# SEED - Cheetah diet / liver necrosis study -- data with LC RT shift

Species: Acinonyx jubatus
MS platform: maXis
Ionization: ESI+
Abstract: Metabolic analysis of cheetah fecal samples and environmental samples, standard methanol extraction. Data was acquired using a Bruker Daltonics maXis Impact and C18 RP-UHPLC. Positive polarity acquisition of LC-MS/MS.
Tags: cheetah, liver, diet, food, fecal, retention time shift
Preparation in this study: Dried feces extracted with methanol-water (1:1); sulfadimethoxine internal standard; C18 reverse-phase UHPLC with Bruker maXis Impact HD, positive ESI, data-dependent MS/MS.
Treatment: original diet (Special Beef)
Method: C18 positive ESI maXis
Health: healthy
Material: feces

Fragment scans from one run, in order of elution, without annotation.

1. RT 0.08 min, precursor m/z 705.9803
mass/charge,Abund
84.9598,54
582.0083,56
602.0135,348
603.0330,55
644.0099,999
645.0166,83
646.0249,56
685.9692,78
705.9816,491

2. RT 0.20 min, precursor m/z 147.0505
mass/charge,Abund
68.9834,343
69.9840,57
70.9817,36
84.0819,313
84.9608,999
85.9650,41
86.9931,339
87.9939,83
88.9526,41
96.9910,25
99.0290,66
102.9698,77
105.0041,152
117.0402,58
118.0372,25
123.0147,82
134.9415,52
135.0497,28
137.0467,26

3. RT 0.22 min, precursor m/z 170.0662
mass/charge,Abund
68.9835,631
69.9855,66
70.9816,68
82.0151,66
83.0350,55
84.9607,999
86.9934,905
87.9956,108
88.9538,49
88.9903,85
95.0614,201
96.9890,163
99.0293,166
100.0263,79
102.9696,76
105.0039,564
106.0043,77
107.0006,62
110.0091,201
117.0412,101
118.0377,44
123.0140,114
127.0265,41
128.0199,230
129.0219,45
135.0498,45
145.0337,53
146.0297,82

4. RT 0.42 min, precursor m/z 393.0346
mass/charge,Abund
110.9773,56
128.9843,31
138.9707,114
156.9806,999
157.9846,59
174.9913,814
175.9933,35
193.0020,484
194.0058,24
211.0107,46
256.9964,30
275.0066,246
293.0174,117

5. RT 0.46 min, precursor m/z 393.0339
mass/charge,Abund
110.9772,29
128.9869,22
138.9698,140
156.9809,999
157.9854,49
174.9914,800
175.9949,38
193.0030,465
194.0048,30
211.0132,66
256.9954,55
275.0065,295
276.0124,29
277.0068,21
293.0180,112
294.0262,20

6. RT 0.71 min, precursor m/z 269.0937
mass/charge,Abund
84.9600,58
94.0433,45
121.0661,176
122.0696,42
128.9882,44
135.0349,46
136.0652,201
137.0459,999
138.0478,59
152.0574,45
179.0426,49
183.0084,47
197.0577,164
198.9799,116
219.0276,48
252.0183,43

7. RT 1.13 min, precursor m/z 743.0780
mass/charge,Abund
122.0577,118
210.0495,88
622.0244,44
623.0256,46
643.9604,65
644.0106,999
645.0125,228
646.0159,35

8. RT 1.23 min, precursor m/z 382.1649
mass/charge,Abund
84.9603,34
138.0235,63
156.0336,54
174.0439,68
184.0284,880
185.0343,47
186.0316,41
192.0555,25
202.0392,999
203.0428,99
220.0506,356
221.0506,23
283.0968,240
301.1091,50

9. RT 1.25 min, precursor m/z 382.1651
mass/charge,Abund
84.9598,64
138.0228,81
156.0328,120
174.0436,118
184.0279,897
185.0336,50
202.0393,999
203.0427,96
220.0502,280
221.0518,25
237.0898,23
283.0962,138
284.1007,25
301.1117,48

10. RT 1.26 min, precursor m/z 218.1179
mass/charge,Abund
84.9614,72
116.9672,39
122.0581,999
124.9914,41
128.0535,70
130.0511,41
137.0595,220
138.0223,134
146.0658,183
156.0105,88
156.0322,159
172.0051,68
174.0453,57
185.9857,71
192.0580,74

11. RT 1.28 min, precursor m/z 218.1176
mass/charge,Abund
84.9608,57
100.0777,138
118.9425,38
122.0361,37
122.0584,999
128.0551,120
129.0582,30
137.0597,339
138.0225,73
140.0652,42
146.0648,240
156.0092,44
156.0336,129
172.0077,63
174.0443,86
190.0174,80

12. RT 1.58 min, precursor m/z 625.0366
mass/charge,Abund
393.9706,23
455.9868,22
475.9954,24
477.9899,44
540.0062,121
558.0162,34
622.0286,999
623.0312,171

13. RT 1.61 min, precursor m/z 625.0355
mass/charge,Abund
393.9704,28
455.9886,24
475.9933,23
477.9894,49
540.0057,123
558.0154,43
622.0287,999
623.0317,178

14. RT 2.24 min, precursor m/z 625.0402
mass/charge,Abund
393.9691,27
413.9769,21
455.9875,24
475.9939,25
477.9892,50
540.0061,125
558.0174,42
622.0284,999
623.0321,172

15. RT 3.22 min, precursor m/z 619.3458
mass/charge,Abund
125.9918,30
168.0015,32
289.9424,46
290.9270,54
291.9406,37
309.9538,33
311.9504,41
329.9587,38
331.9543,114
351.9617,77
352.9456,32
354.9386,30
373.9601,32
387.2021,87
388.2076,30
393.9700,212
395.9681,40
413.9786,130
415.9708,136
455.9875,181
457.9812,59
458.2771,73
475.9954,202
477.9906,306
478.9957,33
540.0072,999
541.0126,63
558.0179,278

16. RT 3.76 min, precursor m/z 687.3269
mass/charge,Abund
86.0993,57
104.0533,259
116.0718,59
127.0369,84
132.1046,50
136.0741,53
159.0591,314
162.0553,116
173.0932,94
189.0676,125
206.1176,355
211.1422,86
231.1706,159
234.1121,177
248.0736,58
261.1239,177
267.1171,351
276.0687,82
288.1390,111
293.0961,999
294.0993,141
295.0908,81
392.1647,286
393.1647,84
456.7256,142
457.2279,62
485.7425,52
523.2569,103

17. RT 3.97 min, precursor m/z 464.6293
mass/charge,Abund
70.0674,75
86.0972,488
120.0800,77
129.1022,228
157.1348,132
169.1354,258
175.1194,209
185.1307,112
187.1443,999
188.1481,94
197.1300,133
199.1415,65
199.1799,243
209.0937,99
215.1395,601
216.1437,109
226.1184,148
243.1455,158
286.1755,230
287.1732,74
310.2097,94
311.1724,112
312.1686,193
329.1934,192
357.1126,68
384.2312,99
440.2650,75
457.2929,97

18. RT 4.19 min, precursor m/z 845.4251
mass/charge,Abund
70.0669,32
86.0975,64
101.0726,25
120.0799,47
173.0943,53
175.1117,28
185.0935,31
199.1791,35
203.1023,999
204.1049,86
216.1011,93
217.0974,39
227.1754,32
234.1204,117
262.1177,128
263.1230,55
311.1729,28
316.1815,43
329.1817,66
375.2048,133
442.2527,26
446.2369,47
457.2249,33
523.7464,49
524.2665,37
572.2777,31
672.2914,45
785.3702,34

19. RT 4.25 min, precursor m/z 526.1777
mass/charge,Abund
196.9419,27
214.9540,22
351.1628,38
369.1783,64
387.1847,125
388.1914,37
405.1936,57
406.1961,35
423.2060,55
467.1403,44
485.1508,611
486.1548,137
487.1545,57
503.1633,999
504.1666,230
505.1652,109
521.1704,40

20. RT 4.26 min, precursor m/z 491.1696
mass/charge,Abund
70.0660,39
85.0296,53
120.0804,160
126.0218,75
135.0839,44
142.9391,999
144.1023,46
144.9391,92
156.0795,54
159.0880,48
162.1149,46
164.1524,42
302.1486,42
368.2421,54
371.2195,113
375.1916,49

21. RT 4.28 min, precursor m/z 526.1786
mass/charge,Abund
120.0795,47
150.0578,40
157.1345,57
166.0941,38
171.1160,35
173.1275,39
185.1325,43
187.1470,35
212.1045,39
215.1408,35
233.1609,38
278.1501,36
353.2534,53
369.1758,41
370.1815,56
387.1786,104
389.1114,35
405.1931,98
423.2043,64
467.1393,52
485.1509,487
486.1556,76
486.2915,56
489.1513,47
503.1642,999
504.1659,179
505.1649,82
521.1710,73

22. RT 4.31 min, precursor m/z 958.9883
mass/charge,Abund
216.0970,112
228.1325,66
229.1196,70
246.1457,53
262.1204,63
295.1408,134
296.1485,49
313.1500,195
316.1582,79
331.1677,43
333.1796,83
375.2029,81
383.1752,43
412.2156,67
414.2260,39
430.2289,999
431.2368,75
543.3113,60
719.3328,39
758.3823,41

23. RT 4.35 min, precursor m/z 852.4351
mass/charge,Abund
147.0788,58
155.0833,46
161.0919,45
173.0915,45
217.1181,999
218.1214,113
234.1200,80
244.1292,248
329.1815,58
358.1891,45
375.1967,98
443.2535,48
467.2477,45
655.2504,45
852.4345,56

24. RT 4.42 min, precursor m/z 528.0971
mass/charge,Abund
148.0046,62
255.0651,183
256.0682,31
274.0388,291
275.0392,32
277.0473,999
278.0510,104
283.0434,190
284.0479,23
293.0129,40
295.0568,32
311.0206,47
329.0359,66

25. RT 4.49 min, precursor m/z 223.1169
mass/charge,Abund
95.0610,50
99.0146,55
102.0556,36
125.0177,63
126.0244,289
127.0324,70
145.0891,133
146.0609,60
146.0981,40
159.0676,68
159.1044,83
160.0715,36
160.1115,51
170.0734,135
172.0743,55
173.0839,172
174.0919,969
175.0942,177
176.0541,35
185.0981,82
186.0969,55
187.0979,110
188.1059,374
202.1226,999
203.1277,127
205.0560,99
216.1382,53
220.0798,130

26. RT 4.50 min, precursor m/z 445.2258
mass/charge,Abund
93.0687,30
95.0860,32
107.0860,35
131.0879,29
133.1032,37
135.1151,30
154.1333,101
177.1591,32
184.0889,32
185.0996,88
187.1491,31
188.1073,216
189.1093,46
202.1215,243
203.1253,50
205.1596,27
216.1385,999
217.1436,146
218.1468,27
223.1667,37
233.0850,95
248.1097,27
294.1595,37
327.1403,121
328.1465,26
342.1688,40
401.2367,355
402.2381,130

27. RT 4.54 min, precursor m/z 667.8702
mass/charge,Abund
70.0657,123
169.1349,83
172.0719,49
173.0882,26
183.1499,50
211.1440,37
214.1188,40
229.1542,999
230.1566,131
241.0904,26
259.1018,29
311.1721,32
343.1272,31
387.1282,30
388.1558,42
407.2651,70
408.2739,39
425.2740,64
426.2812,26
430.1953,61
447.1709,25
452.1656,36
468.2178,27
487.2207,29
566.2193,27
635.2916,29
635.4133,33
666.2873,35

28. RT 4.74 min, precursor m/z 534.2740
mass/charge,Abund
126.0234,90
170.0891,76
178.1107,55
217.0662,93
393.2126,132
405.1031,57
409.2978,55
410.2857,99
411.2209,561
412.2294,130
413.2310,67
429.2272,999
430.2339,256
431.2323,66
447.2417,800
448.2450,250
465.2502,603
466.2627,181
483.2623,505
484.2680,117
485.2708,69
493.2439,114
501.2766,53
511.2591,217
513.2657,59
532.3421,54

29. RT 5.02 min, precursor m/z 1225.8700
mass/charge,Abund
337.2503,35
355.2641,833
356.2667,218
357.2746,29
373.2743,999
374.2772,274
375.2828,40
391.2853,184
392.2883,75
799.5695,37
800.5756,23
817.5812,67
818.5826,40

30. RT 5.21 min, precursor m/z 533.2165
mass/charge,Abund
142.9387,999
143.9399,43
144.9352,43
160.9466,38
175.1405,26
213.1700,32
355.2589,43
357.2830,29
397.2065,25
399.2160,26
411.2287,34
413.2629,274
414.2715,87
417.2385,45
418.2393,35
431.2737,78
435.1765,29
435.2439,28
436.2587,29
447.2358,46
465.2567,40
481.2516,42
530.2858,25
531.3197,58
533.2175,140

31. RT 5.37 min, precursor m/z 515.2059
mass/charge,Abund
135.1127,43
142.9383,733
203.1800,45
395.2562,999
396.2583,239
435.2535,42
447.2387,77
513.3558,72
515.2056,49

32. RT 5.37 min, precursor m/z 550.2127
mass/charge,Abund
173.1291,31
358.1081,33
393.2170,61
395.2186,38
411.2192,429
412.2242,92
413.2338,45
429.2277,246
430.2326,106
431.2498,38
445.2300,46
447.2419,784
448.2452,202
449.2454,45
463.2413,60
465.2554,43
509.1881,486
510.1909,159
511.1979,43
527.1991,999
528.1995,329
529.2024,92
545.2099,210
546.2058,132
547.3289,110

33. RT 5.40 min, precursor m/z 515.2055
mass/charge,Abund
142.9384,999
395.2569,145
396.2560,47
447.2961,67
464.2717,50
515.2009,110

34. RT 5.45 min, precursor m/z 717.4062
mass/charge,Abund
91.0396,33
127.0385,30
145.0509,52
147.1187,23
161.1352,28
163.0595,177
163.1465,36
195.1413,39
215.1803,41
221.1510,20
229.1969,26
243.2137,27
322.2637,22
339.2699,128
340.2662,26
355.2653,25
357.2795,999
358.2833,282
359.2885,40
375.2938,55
538.2541,37

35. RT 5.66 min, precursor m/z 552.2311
mass/charge,Abund
136.9229,35
147.1177,35
149.1331,30
154.9337,40
272.9955,26
319.1561,42
357.2785,67
395.2260,720
396.2306,225
397.2379,30
413.2383,951
414.2407,274
415.2390,50
431.2478,332
432.2487,119
449.2527,63
493.1927,765
494.1943,236
495.1984,61
511.2031,999
512.2054,282
513.2019,87
514.2120,27
529.2150,798
530.2189,253
531.2170,69
547.2233,169
548.2263,55

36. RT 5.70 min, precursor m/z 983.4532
mass/charge,Abund
142.9415,54
357.2792,95
358.2863,34
397.2715,874
398.2744,186
399.2743,21
493.1963,43
495.2402,30
511.2048,174
512.2057,40
517.2241,167
518.2190,22
529.2131,370
530.2194,119
531.2091,24
535.2361,20
547.2219,119
548.2341,29
787.5148,143
788.5225,90
885.4857,999
886.4909,623
887.4968,189
888.4848,43
889.4832,33
909.5146,22

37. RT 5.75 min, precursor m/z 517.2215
mass/charge,Abund
142.9382,504
173.1299,53
199.1512,51
429.2318,431
430.2346,132
431.2488,180
447.2432,456
448.2425,87
449.2572,65
465.2543,999
466.2558,333
467.2612,71
469.2347,46
494.2487,51
514.3581,379

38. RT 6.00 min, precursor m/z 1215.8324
mass/charge,Abund
805.5300,34
823.5399,999
824.5430,502
825.5463,146
826.5491,31
1215.8309,21

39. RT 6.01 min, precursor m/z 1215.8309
mass/charge,Abund
435.2487,34
819.5093,87
820.5106,87
821.5234,799
822.5275,454
823.5386,999
824.5433,489
825.5419,149
826.5370,37
827.5377,26

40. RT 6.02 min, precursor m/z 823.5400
mass/charge,Abund
357.2787,42
373.2771,41
413.2406,105
429.2399,173
430.2477,94
431.2457,215
432.2514,50
435.2495,200
436.2578,43
447.2436,102
449.2558,150
450.2605,42
465.2535,139
467.2668,143
590.8592,31
608.3658,43
624.3680,75
624.8721,42
625.3716,60
625.8777,51
626.3830,76
626.8807,44
632.3611,44
805.5301,203
806.5345,85
820.5041,51
821.5245,774
823.5394,999

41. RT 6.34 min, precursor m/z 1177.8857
mass/charge,Abund
339.2694,83
340.2726,21
357.2801,999
358.2832,358
359.2860,45
375.2901,249
376.2934,67
393.3003,28
767.5826,40
768.5869,22
785.5936,201
786.5970,114
787.6005,30

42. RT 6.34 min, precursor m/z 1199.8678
mass/charge,Abund
415.2830,999
416.2864,258
417.2898,41
433.2935,127
434.2969,34
807.5752,182
808.5786,101
809.5829,26

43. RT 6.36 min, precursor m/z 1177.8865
mass/charge,Abund
339.2691,90
340.2731,24
357.2799,999
358.2830,385
359.2861,50
375.2900,259
376.2935,67
393.3008,28
767.5829,39
768.5863,21
785.5931,196
786.5965,106
787.6003,29

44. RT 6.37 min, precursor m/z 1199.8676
mass/charge,Abund
413.2673,107
414.2709,28
415.2830,999
416.2866,255
417.2892,42
433.2937,128
434.2969,34
807.5757,169
808.5791,95
809.5826,24

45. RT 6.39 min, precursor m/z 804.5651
mass/charge,Abund
355.2643,22
357.2794,239
358.2829,72
411.2650,31
413.2669,999
414.2707,237
415.2821,857
416.2861,154
433.2936,115
434.2970,22
608.4186,26
608.9191,22

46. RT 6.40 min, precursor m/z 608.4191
mass/charge,Abund
135.1186,38
215.1782,47
221.1533,48
261.1844,37
275.2007,41
339.2677,58
355.2634,98
357.2794,999
358.2832,282
359.2860,36
401.2521,57
401.7539,35
402.2590,63
402.7612,39
410.2577,122
410.7607,76
411.2639,108
413.2387,55
429.2308,318
430.2339,68
431.2482,260
432.2514,87
447.2434,399
448.2454,137
449.2578,254
450.2614,73
465.2568,104
467.2689,119

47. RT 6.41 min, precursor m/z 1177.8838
mass/charge,Abund
339.2692,73
355.2660,25
357.2793,999
358.2829,232
359.2854,32
373.2744,36
375.2896,186
376.2907,36
785.5927,96
786.5958,36

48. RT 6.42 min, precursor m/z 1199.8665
mass/charge,Abund
357.2845,24
413.2680,427
414.2684,108
415.2820,999
416.2863,239
417.2926,35
433.2921,121
434.2941,21
807.5734,189
808.5811,61

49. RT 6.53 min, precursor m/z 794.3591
mass/charge,Abund
99.9889,53
210.1442,55
292.2040,94
352.2289,56
449.2554,62
674.3158,191
734.3384,277
735.3363,150
791.4253,55
794.3613,999

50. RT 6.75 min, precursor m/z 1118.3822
mass/charge,Abund
497.3623,323
498.3630,164
570.3461,33
644.0089,999
645.0147,106

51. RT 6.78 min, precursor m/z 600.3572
mass/charge,Abund
498.3616,26
559.3310,318
560.3295,75
561.3333,40
577.3419,999
578.3450,413
579.3497,94
581.3397,26
595.3527,348
596.3563,127
597.3513,22
